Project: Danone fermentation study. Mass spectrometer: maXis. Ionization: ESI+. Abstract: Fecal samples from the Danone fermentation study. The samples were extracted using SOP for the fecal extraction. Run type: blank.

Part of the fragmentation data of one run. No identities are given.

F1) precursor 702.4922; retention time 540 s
Peak: 157.1214 / 0.236, Peak: 175.1321 / 0.102, Peak: 223.0636 / 0.112, Peak: 227.0441 / 0.090, Peak: 285.0100 / 0.119, Peak: 337.0986 / 0.112, Peak: 357.1906 / 0.100, Peak: 365.1356 / 1.000, Peak: 366.1401 / 0.136, Peak: 455.3008 / 0.088, Peak: 587.5546 / 0.122, Peak: 682.4696 / 0.124, Peak: 698.9541 / 0.207, Peak: 699.4668 / 0.231, Peak: 699.8280 / 0.083, Peak: 699.9775 / 0.547, Peak: 700.4758 / 0.178, Peak: 702.4923 / 0.163

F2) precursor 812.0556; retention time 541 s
Peak: 87.0412 / 1.000, Peak: 108.0849 / 0.195, Peak: 115.0758 / 0.153, Peak: 117.0901 / 0.307, Peak: 175.1340 / 0.301, Peak: 186.1227 / 0.177, Peak: 203.1272 / 0.192, Peak: 229.1405 / 0.150, Peak: 337.1021 / 0.522, Peak: 359.1966 / 0.142, Peak: 371.2365 / 0.162, Peak: 563.3929 / 0.274, Peak: 587.5461 / 0.233, Peak: 763.0143 / 0.203, Peak: 791.5438 / 0.254, Peak: 809.5862 / 0.484, Peak: 810.0853 / 0.369, Peak: 812.0573 / 0.979

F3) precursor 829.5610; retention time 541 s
Peak: 81.0297 / 0.456, Peak: 87.0425 / 0.456, Peak: 101.0959 / 0.338, Peak: 117.0906 / 1.000, Peak: 175.1325 / 0.951, Peak: 215.1421 / 0.480, Peak: 244.1656 / 0.358, Peak: 270.7161 / 0.221, Peak: 302.2080 / 0.387, Peak: 331.2280 / 0.309, Peak: 389.2594 / 0.250, Peak: 476.3378 / 0.270, Peak: 563.3873 / 0.216, Peak: 664.4781 / 0.206, Peak: 826.5852 / 0.196, Peak: 827.0791 / 0.260, Peak: 827.5704 / 0.476, Peak: 829.5541 / 0.917

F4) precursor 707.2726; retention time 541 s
Peak: 157.1237 / 0.017, Peak: 173.0745 / 0.016, Peak: 245.9203 / 0.018, Peak: 281.0667 / 0.020, Peak: 291.1559 / 0.017, Peak: 328.7625 / 0.018, Peak: 365.0501 / 0.022, Peak: 365.1370 / 1.000, Peak: 366.1031 / 0.019, Peak: 366.1384 / 0.093, Peak: 368.1454 / 0.016, Peak: 371.2450 / 0.024, Peak: 467.8738 / 0.025, Peak: 575.4838 / 0.021, Peak: 625.9121 / 0.020, Peak: 704.4637 / 0.212, Peak: 704.9719 / 0.240, Peak: 705.4662 / 0.108

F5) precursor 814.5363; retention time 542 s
Peak: 81.0312 / 0.025, Peak: 87.0419 / 0.208, Peak: 99.0793 / 0.034, Peak: 115.0733 / 0.029, Peak: 117.0889 / 0.065, Peak: 157.1251 / 0.032, Peak: 200.1214 / 0.040, Peak: 229.1423 / 0.050, Peak: 247.8270 / 0.033, Peak: 261.1670 / 0.028, Peak: 337.1062 / 0.034, Peak: 364.2476 / 0.029, Peak: 496.8253 / 0.029, Peak: 791.5345 / 0.058, Peak: 792.0438 / 0.066, Peak: 812.0576 / 0.386, Peak: 812.5586 / 0.423, Peak: 814.5348 / 1.000

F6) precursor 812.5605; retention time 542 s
Peak: 87.0428 / 0.539, Peak: 117.0925 / 0.139, Peak: 203.1277 / 0.093, Peak: 233.1764 / 0.085, Peak: 313.2155 / 0.081, Peak: 316.1970 / 0.081, Peak: 337.1040 / 0.207, Peak: 365.1357 / 0.096, Peak: 563.3719 / 0.084, Peak: 669.4368 / 0.087, Peak: 670.9636 / 0.084, Peak: 779.0317 / 0.090, Peak: 791.5233 / 0.187, Peak: 792.0344 / 0.192, Peak: 809.5759 / 0.245, Peak: 810.0917 / 0.120, Peak: 810.5677 / 0.087, Peak: 812.5601 / 1.000

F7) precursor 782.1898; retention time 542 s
Peak: 87.0404 / 0.230, Peak: 117.0902 / 0.495, Peak: 223.0604 / 0.438, Peak: 281.0482 / 0.270, Peak: 297.0804 / 0.305, Peak: 299.0584 / 0.504, Peak: 300.0644 / 0.398, Peak: 337.1093 / 0.553, Peak: 355.0712 / 0.270, Peak: 356.0708 / 0.597, Peak: 357.0661 / 0.279, Peak: 371.1037 / 0.677, Peak: 372.1099 / 0.416, Peak: 373.0958 / 0.398, Peak: 375.0998 / 0.283, Peak: 447.1307 / 0.376, Peak: 779.5242 / 0.349, Peak: 782.1870 / 1.000

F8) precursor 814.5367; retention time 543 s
Peak: 87.0423 / 0.158, Peak: 117.0871 / 0.019, Peak: 175.1320 / 0.034, Peak: 200.1228 / 0.024, Peak: 215.1453 / 0.016, Peak: 229.1440 / 0.018, Peak: 258.1644 / 0.016, Peak: 365.1371 / 0.018, Peak: 587.5472 / 0.021, Peak: 762.5186 / 0.018, Peak: 763.0165 / 0.017, Peak: 791.5289 / 0.052, Peak: 792.0456 / 0.025, Peak: 811.0919 / 0.025, Peak: 812.0566 / 0.353, Peak: 812.4869 / 0.021, Peak: 812.5643 / 0.291, Peak: 814.5359 / 1.000

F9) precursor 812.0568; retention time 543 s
Peak: 81.0285 / 0.071, Peak: 87.0429 / 0.375, Peak: 99.0796 / 0.080, Peak: 117.0919 / 0.116, Peak: 157.1208 / 0.084, Peak: 175.1292 / 0.066, Peak: 203.1226 / 0.063, Peak: 258.1589 / 0.092, Peak: 467.8076 / 0.070, Peak: 762.5130 / 0.070, Peak: 768.5255 / 0.083, Peak: 791.5312 / 0.120, Peak: 792.0301 / 0.152, Peak: 792.5325 / 0.087, Peak: 793.5351 / 0.062, Peak: 809.5815 / 0.142, Peak: 810.0823 / 0.160, Peak: 812.0618 / 1.000

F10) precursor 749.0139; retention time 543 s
Peak: 81.0265 / 0.129, Peak: 87.0424 / 0.281, Peak: 117.0903 / 0.441, Peak: 157.1221 / 0.204, Peak: 166.1282 / 0.152, Peak: 215.1485 / 0.141, Peak: 243.1631 / 0.132, Peak: 337.0985 / 0.146, Peak: 701.4843 / 0.141, Peak: 744.8398 / 0.220, Peak: 745.1760 / 0.637, Peak: 745.5124 / 0.772, Peak: 745.8455 / 0.276, Peak: 746.0319 / 0.342, Peak: 746.1718 / 0.127, Peak: 746.5465 / 0.317, Peak: 747.4757 / 0.375, Peak: 749.0126 / 1.000

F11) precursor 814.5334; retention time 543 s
Peak: 81.0300 / 0.030, Peak: 87.0421 / 0.130, Peak: 99.0793 / 0.037, Peak: 101.0944 / 0.022, Peak: 115.0748 / 0.027, Peak: 117.0905 / 0.063, Peak: 197.1131 / 0.020, Peak: 244.1639 / 0.023, Peak: 287.1870 / 0.023, Peak: 587.5462 / 0.024, Peak: 791.5371 / 0.052, Peak: 792.0355 / 0.068, Peak: 792.5424 / 0.032, Peak: 793.0436 / 0.020, Peak: 810.5920 / 0.020, Peak: 812.0585 / 0.349, Peak: 812.5590 / 0.326, Peak: 814.5353 / 1.000

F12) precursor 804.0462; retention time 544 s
Peak: 81.0288 / 0.104, Peak: 87.0427 / 1.000, Peak: 88.0452 / 0.065, Peak: 99.0797 / 0.076, Peak: 101.0938 / 0.105, Peak: 117.0900 / 0.272, Peak: 145.0835 / 0.067, Peak: 146.0897 / 0.088, Peak: 157.1196 / 0.109, Peak: 175.1295 / 0.143, Peak: 200.1183 / 0.146, Peak: 203.1292 / 0.174, Peak: 215.1562 / 0.081, Peak: 229.1410 / 0.299, Peak: 233.1771 / 0.129, Peak: 287.1810 / 0.081, Peak: 446.5429 / 0.069, Peak: 800.5294 / 0.077

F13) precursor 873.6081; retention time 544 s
Peak: 159.1349 / 0.039, Peak: 175.1333 / 0.075, Peak: 233.1739 / 0.041, Peak: 313.1939 / 0.052, Peak: 337.1074 / 0.073, Peak: 389.2438 / 0.040, Peak: 429.2883 / 0.071, Peak: 487.3257 / 0.040, Peak: 533.2562 / 0.038, Peak: 588.5504 / 0.059, Peak: 593.2893 / 0.057, Peak: 612.4179 / 0.040, Peak: 640.4308 / 0.045, Peak: 870.1337 / 0.039, Peak: 871.1228 / 0.150, Peak: 871.5682 / 0.119, Peak: 871.6298 / 0.215, Peak: 873.6068 / 1.000

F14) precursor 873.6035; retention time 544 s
Peak: 117.0915 / 0.054, Peak: 175.1292 / 0.058, Peak: 233.1780 / 0.062, Peak: 286.8566 / 0.029, Peak: 337.1021 / 0.037, Peak: 389.2537 / 0.025, Peak: 533.2502 / 0.042, Peak: 563.3773 / 0.024, Peak: 593.2811 / 0.034, Peak: 679.4573 / 0.026, Peak: 822.2335 / 0.035, Peak: 870.1185 / 0.030, Peak: 870.6120 / 0.085, Peak: 871.1269 / 0.260, Peak: 871.4984 / 0.027, Peak: 871.5630 / 0.081, Peak: 871.6249 / 0.227, Peak: 873.6019 / 1.000

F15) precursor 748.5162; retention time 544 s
Peak: 87.0419 / 0.104, Peak: 117.0900 / 0.091, Peak: 157.1223 / 0.060, Peak: 186.1237 / 0.053, Peak: 206.1388 / 0.090, Peak: 233.1732 / 0.059, Peak: 264.1823 / 0.074, Peak: 273.1867 / 0.072, Peak: 505.3377 / 0.066, Peak: 744.8480 / 0.198, Peak: 745.0555 / 0.063, Peak: 745.1780 / 0.292, Peak: 745.5159 / 0.107, Peak: 745.8535 / 0.181, Peak: 746.0419 / 0.137, Peak: 746.1698 / 0.090, Peak: 746.5353 / 0.198, Peak: 748.5138 / 1.000

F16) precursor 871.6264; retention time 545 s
Peak: 87.0436 / 0.361, Peak: 117.0888 / 0.791, Peak: 175.1333 / 1.000, Peak: 215.1490 / 0.429, Peak: 233.1698 / 0.774, Peak: 302.2109 / 0.412, Peak: 329.2740 / 0.226, Peak: 331.2181 / 0.435, Peak: 335.2596 / 0.232, Peak: 337.1107 / 0.294, Peak: 461.2350 / 0.243, Peak: 593.2744 / 0.689, Peak: 594.2726 / 0.328, Peak: 679.4529 / 0.401, Peak: 777.5379 / 0.232, Peak: 786.0153 / 0.271, Peak: 786.5513 / 0.316, Peak: 869.6552 / 0.429

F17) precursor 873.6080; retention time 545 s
Peak: 99.0787 / 0.031, Peak: 117.0888 / 0.063, Peak: 175.1300 / 0.058, Peak: 233.1739 / 0.035, Peak: 244.1742 / 0.035, Peak: 273.1846 / 0.024, Peak: 380.2617 / 0.031, Peak: 389.2495 / 0.025, Peak: 533.2534 / 0.034, Peak: 534.2583 / 0.028, Peak: 587.5507 / 0.034, Peak: 593.2767 / 0.035, Peak: 822.5628 / 0.038, Peak: 870.1385 / 0.024, Peak: 870.6086 / 0.025, Peak: 871.1274 / 0.198, Peak: 871.6225 / 0.288, Peak: 873.6053 / 1.000

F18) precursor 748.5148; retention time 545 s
Peak: 81.0302 / 0.114, Peak: 87.0428 / 0.108, Peak: 99.0784 / 0.082, Peak: 117.0896 / 0.104, Peak: 137.1075 / 0.063, Peak: 157.1278 / 0.069, Peak: 175.1315 / 0.137, Peak: 177.1196 / 0.064, Peak: 233.1684 / 0.070, Peak: 235.1601 / 0.093, Peak: 744.8510 / 0.190, Peak: 745.1780 / 0.390, Peak: 745.5126 / 0.222, Peak: 745.8440 / 0.110, Peak: 746.0303 / 0.269, Peak: 746.5399 / 0.155, Peak: 746.8519 / 0.090, Peak: 748.5110 / 1.000

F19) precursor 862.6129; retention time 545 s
Peak: 81.0305 / 0.131, Peak: 115.0734 / 0.229, Peak: 117.0914 / 1.000, Peak: 175.1318 / 0.720, Peak: 186.1260 / 0.195, Peak: 215.1432 / 0.504, Peak: 233.1735 / 0.651, Peak: 244.1712 / 0.373, Peak: 273.1864 / 0.213, Peak: 313.1984 / 0.171, Peak: 429.2945 / 0.152, Peak: 525.3444 / 0.139, Peak: 563.3830 / 0.155, Peak: 749.0111 / 0.141, Peak: 785.5151 / 0.133, Peak: 795.5410 / 0.224, Peak: 854.5925 / 0.131, Peak: 859.5889 / 0.139

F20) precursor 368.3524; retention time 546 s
Peak: 164.0706 / 0.022, Peak: 169.0168 / 0.025, Peak: 185.8726 / 0.026, Peak: 198.9265 / 0.025, Peak: 209.1169 / 0.026, Peak: 265.9603 / 0.029, Peak: 277.2880 / 0.030, Peak: 282.3183 / 0.194, Peak: 282.7332 / 0.019, Peak: 307.1529 / 0.019, Peak: 326.3412 / 0.096, Peak: 335.1607 / 0.025, Peak: 362.2461 / 0.022, Peak: 364.9953 / 0.026, Peak: 365.1274 / 0.022, Peak: 366.1381 / 1.000, Peak: 366.3594 / 0.021, Peak: 368.3496 / 0.190

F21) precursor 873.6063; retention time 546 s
Peak: 81.0295 / 0.019, Peak: 101.0958 / 0.026, Peak: 117.0910 / 0.060, Peak: 175.1293 / 0.043, Peak: 233.1746 / 0.041, Peak: 244.1696 / 0.023, Peak: 255.1588 / 0.016, Peak: 291.2177 / 0.028, Peak: 337.1063 / 0.019, Peak: 533.2543 / 0.025, Peak: 593.2766 / 0.052, Peak: 594.2687 / 0.026, Peak: 621.4257 / 0.015, Peak: 870.1065 / 0.039, Peak: 870.6202 / 0.033, Peak: 871.1249 / 0.208, Peak: 871.6233 / 0.221, Peak: 873.6041 / 1.000

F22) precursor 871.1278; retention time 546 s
Peak: 101.0950 / 0.083, Peak: 115.0765 / 0.072, Peak: 117.0924 / 0.098, Peak: 186.1234 / 0.138, Peak: 244.1642 / 0.094, Peak: 273.1878 / 0.076, Peak: 329.1886 / 0.081, Peak: 487.3203 / 0.086, Peak: 533.2526 / 0.170, Peak: 534.2597 / 0.205, Peak: 587.5483 / 0.081, Peak: 592.2181 / 0.069, Peak: 593.2755 / 0.394, Peak: 748.5114 / 0.073, Peak: 862.6085 / 0.081, Peak: 867.5798 / 0.114, Peak: 869.1401 / 0.100, Peak: 871.1277 / 1.000

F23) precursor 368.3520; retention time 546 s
Peak: 88.0765 / 0.123, Peak: 110.0214 / 0.028, Peak: 123.0745 / 0.037, Peak: 180.9860 / 0.026, Peak: 191.8818 / 0.045, Peak: 198.0664 / 0.040, Peak: 244.1109 / 0.034, Peak: 263.2296 / 0.033, Peak: 282.3157 / 0.230, Peak: 283.3177 / 0.061, Peak: 296.1967 / 0.039, Peak: 312.3264 / 0.031, Peak: 326.3387 / 0.028, Peak: 326.9091 / 0.033, Peak: 365.1391 / 0.034, Peak: 366.1373 / 1.000, Peak: 366.2648 / 0.051, Peak: 368.3508 / 0.243

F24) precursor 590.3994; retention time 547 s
Peak: 117.0895 / 0.027, Peak: 118.0925 / 0.021, Peak: 175.1329 / 0.019, Peak: 291.2167 / 0.013, Peak: 310.3084 / 0.039, Peak: 363.0505 / 0.011, Peak: 587.3821 / 0.014, Peak: 587.5493 / 1.000, Peak: 588.4074 / 0.014, Peak: 588.4575 / 0.012, Peak: 588.5531 / 0.506, Peak: 590.3987 / 0.199

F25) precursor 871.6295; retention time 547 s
Peak: 117.0911 / 0.440, Peak: 175.1331 / 0.447, Peak: 233.1779 / 0.173, Peak: 273.1869 / 0.117, Peak: 337.1046 / 0.130, Peak: 389.2574 / 0.137, Peak: 505.3355 / 0.169, Peak: 533.2585 / 0.304, Peak: 563.3746 / 0.122, Peak: 587.5466 / 0.119, Peak: 592.2610 / 0.160, Peak: 593.2764 / 0.523, Peak: 594.2800 / 0.319, Peak: 860.6188 / 0.115, Peak: 868.6551 / 0.189, Peak: 869.1645 / 0.169, Peak: 870.1102 / 0.150, Peak: 871.6260 / 1.000

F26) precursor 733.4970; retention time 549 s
Peak: 81.0299 / 0.041, Peak: 87.0406 / 0.046, Peak: 99.0792 / 0.097, Peak: 115.0746 / 0.059, Peak: 117.0891 / 0.145, Peak: 157.1217 / 0.114, Peak: 175.1280 / 0.075, Peak: 186.1246 / 0.071, Peak: 206.1359 / 0.078, Peak: 215.1576 / 0.043, Peak: 233.1755 / 0.081, Peak: 337.1007 / 0.137, Peak: 563.3682 / 0.045, Peak: 710.9874 / 0.046, Peak: 730.4852 / 0.046, Peak: 731.0102 / 0.267, Peak: 731.5131 / 0.312, Peak: 733.4897 / 1.000

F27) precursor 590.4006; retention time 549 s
Peak: 81.0272 / 0.025, Peak: 87.0416 / 0.019, Peak: 215.1425 / 0.039, Peak: 219.9069 / 0.012, Peak: 247.8567 / 0.013, Peak: 302.1989 / 0.016, Peak: 309.3315 / 0.020, Peak: 310.3134 / 0.073, Peak: 343.8979 / 0.012, Peak: 546.3967 / 0.013, Peak: 565.3869 / 0.013, Peak: 574.3751 / 0.014, Peak: 587.3817 / 0.014, Peak: 587.4061 / 0.016, Peak: 587.5480 / 1.000, Peak: 588.3811 / 0.017, Peak: 588.5512 / 0.354, Peak: 590.4034 / 0.292

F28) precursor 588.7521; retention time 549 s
Peak: 81.0308 / 0.566, Peak: 87.0408 / 0.831, Peak: 186.1243 / 0.518, Peak: 267.1758 / 0.843, Peak: 271.1270 / 0.410, Peak: 273.1803 / 0.385, Peak: 303.2092 / 0.422, Peak: 310.3066 / 1.000, Peak: 337.0845 / 0.373, Peak: 351.2242 / 0.422, Peak: 411.3546 / 0.385, Peak: 476.2484 / 0.446, Peak: 576.0620 / 0.458, Peak: 586.3561 / 0.446

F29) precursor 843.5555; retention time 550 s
Peak: 81.0328 / 0.047, Peak: 87.0427 / 0.187, Peak: 101.0968 / 0.070, Peak: 145.0852 / 0.048, Peak: 157.1205 / 0.061, Peak: 175.1328 / 0.045, Peak: 203.1245 / 0.051, Peak: 258.1641 / 0.074, Peak: 261.1706 / 0.058, Peak: 337.1054 / 0.112, Peak: 839.5952 / 0.069, Peak: 839.9200 / 0.077, Peak: 840.9138 / 0.101, Peak: 841.0771 / 0.398, Peak: 841.2346 / 0.194, Peak: 841.5754 / 0.639, Peak: 841.9076 / 0.109, Peak: 843.5549 / 1.000

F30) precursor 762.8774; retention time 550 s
Peak: 81.0286 / 0.625, Peak: 87.0420 / 0.777, Peak: 101.0703 / 0.759, Peak: 115.0734 / 1.000, Peak: 117.0882 / 0.687, Peak: 157.1156 / 0.616, Peak: 233.1689 / 0.500, Peak: 337.1059 / 0.455, Peak: 445.2370 / 0.991, Peak: 447.3101 / 0.589, Peak: 467.2998 / 0.527, Peak: 505.3293 / 0.509, Peak: 554.3729 / 0.535, Peak: 563.3707 / 0.464, Peak: 679.4677 / 0.482, Peak: 735.4820 / 0.491, Peak: 759.5687 / 0.518, Peak: 761.2184 / 0.571
